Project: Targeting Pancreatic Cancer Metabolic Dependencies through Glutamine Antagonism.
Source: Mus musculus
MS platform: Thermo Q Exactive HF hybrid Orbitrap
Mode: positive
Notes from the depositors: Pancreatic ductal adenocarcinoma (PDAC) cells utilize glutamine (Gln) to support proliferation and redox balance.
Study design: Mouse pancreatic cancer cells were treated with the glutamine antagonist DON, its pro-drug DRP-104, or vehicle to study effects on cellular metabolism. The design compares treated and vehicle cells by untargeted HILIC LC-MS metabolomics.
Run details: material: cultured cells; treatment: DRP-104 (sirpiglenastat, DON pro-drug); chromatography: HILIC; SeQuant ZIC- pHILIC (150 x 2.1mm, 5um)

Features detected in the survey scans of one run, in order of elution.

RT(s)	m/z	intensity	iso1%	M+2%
705	87.0558	7.9e4	-	-
706	155.0426	1.7e5	-	-
706	168.0688	1.4e5	-	-
706	212.7674	5.4e4	-	-
706	316.9814	5.0e4	-	-
706	211.3664	4.8e4	-	-
706	148.4878	4.4e4	-	-
706	263.0731	4.2e4	-	-
708	212.0384	2.0e5	-	-
708	212.1497	1.8e5	-	-
708	147.9948	9.9e4	-	-
708	306.1285	9.2e4	-	-
708	204.0865	9.2e4	-	-
708	226.0370	9.0e4	-	-
708	425.0427	8.0e4	-	-
708	584.1567	7.1e4	-	-
708	148.1262	6.7e4	-	-
708	79.0423	6.5e4	-	-
708	693.2541	6.4e4	-	-
709	118.0863	3.0e5	-	-
709	121.9193	2.9e5	-	-
709	250.0503	2.8e5	-	-
709	170.0423	2.1e5	-	-
709	78.0401	1.9e5	-	-
709	192.0237	1.7e5	-	-
709	331.0690	1.2e5	-	-
709	101.0600	8.3e4	-	-
709	100.0760	8.1e4	-	-
709	172.1159	7.5e4	-	-
709	148.4524	6.7e4	-	-
709	748.6153	6.7e4	-	-
709	202.0708	6.6e4	-	-
709	147.6698	6.6e4	-	-
709	153.0706	6.4e4	-	-
709	775.6380	5.3e4	-	-
709	170.0578	5.2e4	-	-
709	106.0865	5.1e4	-	-
709	204.1340	4.9e4	-	-
709	470.1421	4.6e4	-	-
709	733.5549	4.6e4	-	-
709	371.3142	4.4e4	-	-
709	171.1379	4.4e4	-	-
710	78.0385	2.3e5	-	-
710	121.8945	2.2e5	-	-
710	78.0280	1.7e5	-	-
710	130.0227	1.5e5	-	-
710	85.0420	1.4e5	-	-
712	148.0285	2.8e5	-	-
712	85.0289	2.2e5	-	-
712	513.1373	1.6e5	-	-
712	212.1516	1.6e5	-	-
712	153.0772	1.6e5	-	-
712	131.0338	1.5e5	-	-
712	107.0656	1.4e5	-	-
712	78.0053	1.3e5	-	-
712	130.0773	1.2e5	-	-
712	80.0501	1.1e5	-	-
712	78.0488	9.8e4	-	-
712	546.2010	9.7e4	-	-
712	96.0448	4.4e4	-	-
713	186.1232	2.6e5	-	-
713	275.1049	2.1e5	-	-
713	353.0507	1.4e5	-	-
713	375.0891	1.1e5	-	-
713	423.1809	9.1e4	-	-
713	814.6297	7.6e4	-	-
713	138.0547	6.9e4	-	-
713	734.5668	5.8e4	-	-
713	758.5671	5.3e4	-	-
713	132.1017	5.2e4	-	-
713	148.0400	4.9e4	-	-
715	184.6168	3.0e5	-	-
715	284.0314	2.7e5	-	-
715	340.0272	1.6e5	-	-
715	184.1217	1.5e5	-	-
715	329.1919	1.4e5	-	-
715	353.1074	1.1e5	-	-
715	814.6846	1.0e5	-	-
715	121.9344	9.4e4	-	-
715	202.9770	9.0e4	-	-
715	121.9115	7.0e4	-	-
716	183.4852	2.4e5	39	-
716	417.1413	2.2e5	-	-
716	78.0338	1.2e5	-	-
716	172.1159	9.5e4	-	-
716	71.0735	8.7e4	-	-
716	487.5117	6.9e4	-	-
716	77.9938	6.4e4	-	-
716	77.9828	5.0e4	-	-
716	112.9999	4.7e4	-	-
718	121.9403	2.3e5	-	-
718	184.1111	1.9e5	-	-
718	80.9738	1.5e5	-	-
718	121.9292	1.1e5	-	-
718	297.5871	1.1e5	-	-
718	184.0045	1.1e5	-	-
718	78.0490	8.6e4	-	-
718	184.1436	8.4e4	-	-
718	487.8611	8.2e4	-	-
718	491.1555	6.6e4	-	-
718	308.5783	5.5e4	-	-
720	345.1045	2.7e5	-	-
720	78.0174	2.0e5	-	-
720	572.1862	1.5e5	-	-
720	78.0059	1.4e5	-	-
720	121.8901	1.3e5	-	-
720	121.9309	1.1e5	-	-
720	121.9356	9.5e4	-	-
720	121.8527	7.1e4	-	-
720	138.0552	6.5e4	-	-
720	78.0453	6.1e4	-	-
720	78.0016	6.1e4	-	-
720	611.1976	5.6e4	-	-
720	287.0206	4.3e4	-	-
721	78.0181	2.9e5	-	-
721	78.0520	1.5e5	-	-
721	183.6621	1.0e5	-	-
721	78.0198	9.7e4	-	-
721	405.0943	7.0e4	-	-
721	93.7656	6.5e4	-	-
722	166.0260	2.5e5	-	-
722	449.0862	2.1e5	-	-
722	78.0069	1.6e5	-	-
722	183.8923	1.3e5	-	-
722	78.0327	1.2e5	-	-
722	121.8929	9.7e4	-	-
722	121.9280	8.1e4	-	-
722	184.8290	7.3e4	-	-
722	78.0735	4.7e4	-	-
722	368.0320	4.4e4	-	-
724	78.0146	1.6e5	-	-
724	101.0348	1.6e5	-	-
724	78.0364	1.6e5	-	-
724	78.0054	1.5e5	-	-
724	121.9133	1.4e5	-	-
724	121.9252	1.3e5	-	-
724	166.0625	1.2e5	-	-
724	831.1147	1.2e5	-	-
724	592.1594	1.1e5	-	-
724	487.5057	8.1e4	-	-
724	93.7671	7.2e4	-	-
724	77.9837	5.2e4	-	-
725	78.0273	2.6e5	-	-
725	121.9394	2.5e5	-	-
725	78.0504	1.5e5	-	-
725	121.9630	1.4e5	-	-
725	390.1234	1.2e5	-	-
725	119.0583	1.1e5	-	-
725	121.9517	7.3e4	-	-
725	183.3885	5.9e4	-	-
725	77.9886	5.7e4	-	-
726	187.0808	2.9e5	-	-
726	78.0285	2.8e5	-	-
726	487.6818	2.6e5	-	-
726	140.0106	2.6e5	-	-
726	79.0437	1.7e5	-	-
726	183.8958	1.6e5	-	-
726	183.3128	1.4e5	-	-
726	121.8753	1.3e5	-	-
726	78.0397	1.2e5	-	-
726	168.0687	9.9e4	-	-
726	307.5751	8.7e4	-	-
726	423.0725	8.3e4	-	-
726	285.1184	7.7e4	-	-
726	121.8308	5.6e4	-	-
726	105.1107	4.4e4	-	-
728	263.0538	3.0e5	-	-
728	92.0469	2.3e5	-	-
728	399.1277	1.9e5	-	-
728	78.0523	1.5e5	-	-
728	78.0064	1.4e5	-	-
728	121.9263	1.3e5	-	-
728	71.0735	1.3e5	-	-
728	244.0394	1.2e5	-	-
728	121.9372	1.2e5	-	-
728	78.0208	1.1e5	-	-
728	121.9145	9.3e4	-	-
728	78.0227	8.2e4	-	-
728	126.0032	7.7e4	-	-
728	77.9945	7.7e4	-	-
728	93.7683	7.6e4	-	-
728	429.1012	6.2e4	-	-
728	87.2693	6.1e4	-	-
729	116.0344	1.8e5	-	-
729	473.1373	1.6e5	-	-
729	183.8970	1.4e5	-	-
729	121.9314	1.3e5	-	-
729	78.0335	1.2e5	-	-
729	198.0522	1.2e5	-	-
729	421.1099	1.1e5	-	-
729	367.2673	1.1e5	-	-
729	121.9035	9.6e4	-	-
729	78.0437	9.3e4	-	-
729	121.9491	9.0e4	-	-
729	71.0729	5.3e4	-	-
729	91.0296	4.6e4	-	-
729	400.1113	4.5e4	-	-
730	78.0408	2.8e5	-	-
730	121.9439	2.5e5	-	-
730	121.9650	1.3e5	-	-
730	74.0243	1.2e5	-	-
730	78.0452	1.1e5	-	-
730	264.0541	1.1e5	-	-
730	743.1420	1.0e5	-	-
730	348.0691	9.4e4	-	-
730	487.0712	8.4e4	-	-
730	121.9475	7.4e4	-	-
730	443.0913	6.9e4	-	-
730	121.9522	5.1e4	-	-
730	335.0632	4.4e4	-	-
730	121.8700	4.4e4	-	-
732	78.0181	2.1e5	-	-
732	487.6901	2.0e5	-	-
732	121.8760	1.1e5	-	-
733	121.8986	2.6e5	-	-
733	309.1282	1.7e5	-	-
733	184.2501	1.3e5	-	-
733	78.0517	1.2e5	-	-
733	121.8535	5.7e4	-	-
733	78.0743	4.7e4	-	-
733	122.0088	4.0e4	-	-
734	78.0288	2.4e5	-	-
734	284.0321	1.7e5	-	-
734	88.0762	1.2e5	-	-
734	80.9740	1.0e5	-	-
734	166.0624	8.9e4	-	-
734	331.1102	8.0e4	-	-
734	765.1253	6.7e4	-	-
734	213.1229	6.7e4	-	-
734	132.1018	5.0e4	-	-
735	263.0492	2.7e5	-	-
735	78.0391	2.4e5	-	-
735	121.9402	2.3e5	-	-
735	487.6764	1.7e5	-	-
735	582.2089	8.2e4	-	-
735	582.0593	7.3e4	-	-
736	78.0167	2.2e5	-	-
736	184.8379	1.8e5	-	-
736	183.3136	1.8e5	-	-
736	83.0610	1.8e5	-	-
736	173.0214	6.1e4	-	-
736	231.1336	5.7e4	-	-
736	130.9665	4.8e4	-	-
738	194.0844	1.7e5	-	-
738	204.0867	7.7e4	-	-
738	109.0763	5.6e4	-	-
739	436.0728	1.8e5	-	-
739	213.0938	1.6e5	-	-
739	489.1128	1.6e5	-	-
739	176.1023	1.2e5	-	-
739	360.1486	1.2e5	-	-
739	271.1027	8.7e4	-	-
739	202.9770	7.8e4	-	-
739	173.0206	7.8e4	-	-
739	105.9539	7.7e4	-	-
739	748.6155	7.3e4	-	-
739	458.0549	5.8e4	-	-
739	355.2872	5.8e4	-	-
739	237.9105	5.6e4	-	-
741	184.1205	3.0e5	-	-
741	103.9557	1.2e5	-	-
741	298.0959	8.2e4	-	-
741	228.0369	5.4e4	-	-
741	96.0641	3.7e4	-	-
742	250.0929	2.7e5	-	-
742	121.9215	2.5e5	-	-
742	176.1032	1.2e5	-	-
742	159.0766	1.1e5	-	-
742	121.9660	8.4e4	-	-
742	814.6847	8.3e4	-	-
743	121.9427	2.0e5	-	-
743	246.1553	7.2e4	-	-
743	124.0870	5.8e4	-	-
743	530.0895	5.2e4	-	-
743	131.1624	4.6e4	-	-
743	171.1379	4.3e4	-	-
745	520.1049	2.2e5	-	-
745	264.0468	2.1e5	-	-
745	184.6662	2.0e5	-	-
745	340.0268	1.7e5	-	-
745	140.0107	1.2e5	-	-
745	383.2164	1.2e5	-	-
745	329.0040	8.6e4	-	-
745	275.0518	6.3e4	-	-
745	195.1222	4.8e4	-	-
745	195.0043	4.7e4	-	-
745	194.1174	4.6e4	-	-
746	78.0416	2.0e5	-	-
746	121.9442	1.8e5	-	-
746	78.0192	1.6e5	-	-
746	121.9004	1.4e5	-	-
746	428.1775	8.5e4	-	-
746	163.1328	8.5e4	-	-
746	204.0867	6.6e4	-	-
746	327.0070	6.3e4	-	-
746	293.0970	6.1e4	-	-
746	78.0530	5.9e4	-	-
746	139.0501	3.9e4	-	-
748	184.1641	2.6e5	-	-
748	228.1953	7.7e4	-	-
748	508.1074	6.6e4	-	-
748	814.6288	6.2e4	-	-
748	184.0345	5.9e4	-	-
748	184.1081	5.7e4	-	-
748	193.1331	5.2e4	-	-
748	184.1254	5.1e4	-	-
748	114.0551	4.6e4	-	-
748	129.0659	4.3e4	-	-
748	546.2010	4.1e4	-	-
748	249.1075	3.8e4	-	-
749	213.0152	2.3e5	-	-
749	213.0948	1.9e5	-	-
749	395.1076	1.8e5	-	-
749	78.0293	1.4e5	-	-
749	629.1087	1.4e5	-	-
749	558.0897	7.9e4	-	-
749	217.0817	6.8e4	-	-
749	287.0630	5.3e4	-	-
749	762.5896	4.7e4	-	-
749	173.1647	3.8e4	-	-
750	78.0404	2.0e5	-	-
750	526.0924	1.5e5	-	-
750	651.0895	9.5e4	-	-
750	548.1268	8.5e4	-	-
750	456.1991	7.8e4	-	-
750	96.0448	6.6e4	-	-
750	734.5663	6.2e4	-	-
750	787.6658	5.7e4	-	-
750	183.3125	5.7e4	-	-
750	184.8381	5.5e4	-	-
750	142.0862	4.5e4	-	-
752	121.8990	1.8e5	-	-
752	393.0345	1.2e5	-	-
752	183.3142	8.3e4	-	-
752	158.1541	7.1e4	-	-
752	718.5720	6.5e4	-	-
752	187.1262	5.3e4	-	-
752	198.1238	4.2e4	-	-
752	733.5544	4.1e4	-	-
753	353.0133	1.2e5	-	-
753	548.0749	8.2e4	-	-
753	423.1291	7.6e4	-	-
753	78.0521	6.2e4	-	-
753	290.0194	5.9e4	-	-
753	230.0418	4.9e4	-	-
753	103.0505	4.4e4	-	-
753	332.0843	3.7e4	-	-
753	125.0709	3.7e4	-	-
754	260.0524	1.8e5	-	-
754	121.9193	1.7e5	-	-
754	813.6820	9.6e4	-	-
754	347.0238	7.9e4	-	-
754	420.3305	5.3e4	-	-
754	128.0707	4.7e4	-	-
754	100.0760	4.5e4	-	-
754	213.0402	4.3e4	-	-
754	211.9832	4.2e4	-	-
754	166.0861	3.6e4	-	-
756	114.0664	8.2e4	-	-
756	487.6791	7.6e4	-	-
756	815.6962	4.9e4	-	-
756	204.0869	4.8e4	-	-
756	171.1381	4.7e4	-	-
756	100.0219	4.3e4	-	-
757	78.0392	1.3e5	-	-
757	415.0161	9.3e4	-	-
757	257.1488	5.5e4	-	-
757	216.0142	4.6e4	-	-
758	359.0212	7.8e4	-	-
758	324.0583	7.0e4	-	-
758	184.1218	5.1e4	-	-
758	620.0979	4.4e4	-	-
759	150.0340	1.8e5	-	-
759	121.9433	9.3e4	-	-
761	121.8996	6.4e4	-	-
762	192.9873	8.4e4	-	-
762	450.0170	7.8e4	-	-
762	376.0520	7.2e4	-	-
762	163.1328	6.2e4	-	-
762	171.0051	5.1e4	-	-
762	121.9662	4.5e4	-	-
764	194.1178	4.7e4	-	-
764	164.0846	3.6e4	-	-
765	276.1182	2.0e5	-	-
765	136.0617	1.5e5	-	-
765	270.9637	4.4e4	-	-
766	184.0293	2.2e5	-	-
766	212.1517	1.4e5	-	-
766	137.0458	1.3e5	-	-
766	214.9685	1.0e5	-	-
766	121.9405	8.8e4	-	-
766	748.6176	4.3e4	-	-
768	282.1179	1.1e5	-	-
768	349.0534	8.7e4	-	-
768	235.0919	7.6e4	-	-
768	111.0555	4.2e4	-	-
768	183.3140	4.0e4	-	-
769	365.1042	1.4e5	14	-
769	191.0658	1.0e5	-	-
769	442.1835	9.6e4	-	-
